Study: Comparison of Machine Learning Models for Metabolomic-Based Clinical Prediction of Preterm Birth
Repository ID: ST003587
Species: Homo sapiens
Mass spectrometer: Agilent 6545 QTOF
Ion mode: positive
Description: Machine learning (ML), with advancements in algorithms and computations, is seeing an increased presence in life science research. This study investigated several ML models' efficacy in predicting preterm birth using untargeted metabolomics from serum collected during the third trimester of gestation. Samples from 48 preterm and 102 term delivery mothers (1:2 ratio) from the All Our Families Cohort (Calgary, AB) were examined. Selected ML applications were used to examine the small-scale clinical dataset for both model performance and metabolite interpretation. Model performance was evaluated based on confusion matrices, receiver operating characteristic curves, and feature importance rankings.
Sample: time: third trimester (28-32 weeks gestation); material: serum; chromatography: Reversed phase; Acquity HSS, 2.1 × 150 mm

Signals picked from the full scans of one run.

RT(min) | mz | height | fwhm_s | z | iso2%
0.99 | 320.157 | 7.9e2 | 8 | - | -
0.99 | 249.155 | 6.4e2 | 6 | - | -
1.00 | 174.014 | 7.7e2 | 4 | - | -
1.00 | 120.128 | 7.5e2 | 9 | - | -
1.00 | 174.123 | 7.2e2 | 5 | - | -
1.00 | 241.154 | 1.6e3 | 8 | - | -
1.00 | 141.070 | 1.1e3 | 11 | - | -
1.01 | 389.177 | 7.0e2 | 5 | - | -
1.01 | 149.100 | 6.7e2 | 7 | - | -
1.01 | 156.063 | 1.4e3 | 10 | - | -
1.01 | 170.079 | 1.1e3 | 9 | - | -
1.02 | 129.065 | 8.2e2 | 9 | - | -
1.02 | 213.123 | 3.2e3 | 8 | - | -
1.02 | 169.035 | 3.1e3 | 8 | 1 | -
1.02 | 182.081 | 2.2e3 | 9 | - | -
1.02 | 178.107 | 2.1e3 | 10 | - | -
1.02 | 291.104 | 1.4e3 | 9 | - | -
1.02 | 120.065 | 1.4e3 | 11 | - | -
1.02 | 188.128 | 1.3e3 | 9 | - | -
1.02 | 187.108 | 9.6e2 | 9 | - | -
1.02 | 230.066 | 6.5e2 | 14 | - | -
1.02 | 208.094 | 6.4e2 | 8 | - | -
1.03 | 214.070 | 3.6e3 | 9 | - | -
1.03 | 147.076 | 2.1e3 | 14 | - | -
1.03 | 150.058 | 1.9e3 | 8 | - | -
1.03 | 209.089 | 9.6e2 | 7 | - | -
1.03 | 142.047 | 9.1e2 | 9 | - | -
1.03 | 225.123 | 9.0e2 | 7 | - | -
1.03 | 110.071 | 7.4e2 | 10 | - | -
1.03 | 186.087 | 4.0e3 | 7 | - | -
1.03 | 198.074 | 1.5e3 | 10 | - | -
1.03 | 160.097 | 1.3e3 | 10 | - | -
1.03 | 208.069 | 1.2e3 | 8 | - | -
1.03 | 159.028 | 8.5e2 | 10 | - | -
1.04 | 127.047 | 2.7e3 | 9 | - | -
1.04 | 187.058 | 2.4e3 | 12 | - | -
1.04 | 186.112 | 1.9e3 | 8 | - | -
1.04 | 152.069 | 1.2e3 | 10 | - | -
1.04 | 156.138 | 1.0e3 | 9 | - | -
1.04 | 202.108 | 9.7e2 | 7 | - | -
1.04 | 219.083 | 9.3e2 | 9 | - | -
1.04 | 220.117 | 7.9e2 | 10 | - | -
1.05 | 70.065 | 8.3e2 | 10 | - | -
1.05 | 232.117 | 7.6e2 | 7 | - | -
1.05 | 137.046 | 6.8e2 | 8 | - | -
1.05 | 231.083 | 1.3e3 | 11 | - | -
1.05 | 128.070 | 9.4e2 | 11 | - | -
1.05 | 217.118 | 9.0e2 | 10 | - | -
1.05 | 172.096 | 8.3e2 | 9 | - | -
1.05 | 188.092 | 8.3e2 | 11 | - | -
1.05 | 146.081 | 8.2e2 | 13 | - | -
1.05 | 240.083 | 8.0e2 | 8 | - | -
1.05 | 204.123 | 7.1e2 | 9 | - | -
1.05 | 212.089 | 6.4e2 | 10 | - | -
1.06 | 190.107 | 1.2e3 | 10 | - | -
1.06 | 289.088 | 1.1e3 | 10 | - | -
1.06 | 140.031 | 7.0e2 | 9 | - | -
1.07 | 260.113 | 2.0e3 | 10 | - | -
1.07 | 229.118 | 9.9e2 | 8 | - | -
1.07 | 228.084 | 9.7e2 | 9 | - | -
1.07 | 184.058 | 6.4e2 | 11 | - | -
1.07 | 213.036 | 3.6e3 | 6 | 1 | -
1.07 | 217.068 | 1.2e3 | 11 | - | -
1.07 | 200.089 | 1.2e3 | 11 | - | -
1.08 | 133.079 | 9.4e2 | 11 | - | -
1.08 | 152.031 | 7.1e2 | 11 | - | -
1.10 | 117.073 | 1.7e3 | 9 | - | -
1.10 | 192.086 | 1.7e3 | 12 | - | -
1.12 | 154.047 | 2.4e3 | 8 | - | -
1.12 | 86.096 | 1.7e3 | 8 | - | -
1.12 | 133.105 | 9.0e2 | 9 | - | -
1.13 | 182.950 | 7.8e2 | 9 | - | -
1.13 | 261.021 | 1.8e3 | 8 | - | -
1.16 | 156.036 | 1.1e3 | 8 | - | -
1.16 | 89.071 | 9.2e2 | 6 | - | -
1.16 | 98.984 | 9.1e2 | 10 | - | -
1.16 | 131.929 | 1.1e3 | 9 | - | -
1.16 | 158.049 | 9.3e2 | 4 | - | -
1.17 | 112.530 | 2.6e3 | 7 | - | -
1.17 | 104.039 | 1.1e3 | 7 | - | -
1.17 | 223.048 | 9.6e2 | 10 | - | -
1.18 | 238.013 | 1.8e3 | 7 | - | -
1.18 | 188.000 | 1.1e3 | 7 | - | -
1.18 | 194.556 | 9.2e2 | 7 | - | -
1.18 | 112.990 | 8.3e2 | 7 | - | -
1.19 | 113.030 | 1.1e3 | 7 | - | -
1.19 | 209.059 | 1.8e3 | 8 | - | -
1.19 | 321.015 | 6.0e2 | 7 | - | -
1.20 | 81.009 | 8.0e2 | 8 | - | -
1.21 | 286.043 | 8.7e2 | 5 | - | -
1.21 | 103.023 | 2.3e3 | 7 | - | -
1.22 | 158.045 | 1.2e3 | 3 | - | -
1.22 | 269.053 | 3.3e3 | 5 | - | -
1.23 | 193.997 | 1.0e3 | 6 | - | -
1.23 | 114.025 | 9.0e2 | 7 | - | -
1.23 | 120.014 | 6.9e2 | 7 | - | -
1.23 | 192.979 | 2.3e3 | 5 | - | -
1.23 | 86.517 | 1.6e3 | 5 | - | -
1.23 | 94.504 | 1.2e3 | 7 | - | -
1.23 | 137.019 | 8.3e2 | 5 | - | -
